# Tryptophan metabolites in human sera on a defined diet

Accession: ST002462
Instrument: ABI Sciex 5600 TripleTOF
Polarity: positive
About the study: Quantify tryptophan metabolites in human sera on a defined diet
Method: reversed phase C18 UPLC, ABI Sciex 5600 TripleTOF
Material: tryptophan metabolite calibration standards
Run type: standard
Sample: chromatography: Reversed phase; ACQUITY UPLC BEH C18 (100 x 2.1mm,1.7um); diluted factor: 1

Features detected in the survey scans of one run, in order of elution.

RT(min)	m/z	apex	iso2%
19.40	171.098	1.2e2	-
19.40	135.092	4.7e1	-
19.40	137.144	3.0e1	-
19.44	225.937	2.1e2	-
19.44	105.963	1.5e2	-
19.44	185.005	1.4e2	-
19.44	125.975	1.2e2	-
19.44	183.098	1.2e2	-
19.44	247.922	1.1e2	-
19.44	162.067	1.1e2	-
19.44	169.105	1.0e2	-
19.44	191.042	1.0e2	-
19.44	107.095	1.0e2	-
19.44	168.090	8.3e1	-
19.44	237.175	6.2e1	-
19.47	113.117	4.1e1	-
19.55	137.977	1.2e2	-
19.55	99.956	1.1e2	-
19.55	84.948	8.9e1	-
19.55	132.079	8.2e1	-
19.55	62.986	5.2e1	-
19.59	193.143	2.4e2	-
19.59	90.909	1.3e2	-
19.59	283.861	1.2e2	-
19.59	255.261	1.1e2	-
19.59	248.960	9.4e1	-
19.59	81.076	8.0e1	-
19.59	67.939	5.5e1	-
19.59	134.083	5.1e1	-
19.67	143.950	1.0e2	-
19.67	225.145	7.7e1	-
19.67	257.101	6.7e1	-
19.67	195.143	6.2e1	-
19.70	177.932	1.0e2	-
19.70	182.006	9.4e1	-
19.74	295.889	2.1e2	-
19.74	138.978	1.7e2	-
19.74	161.114	1.2e2	-
19.74	141.112	8.1e1	-
19.74	213.913	5.8e1	-
19.78	193.051	1.1e2	-
19.78	88.988	1.1e2	-
19.78	270.312	8.2e1	-
19.78	98.456	7.5e1	-
19.78	122.030	4.0e1	-
19.82	174.001	2.3e2	-
19.82	79.004	2.3e2	-
19.82	204.160	2.2e2	-
19.82	336.169	1.4e2	-
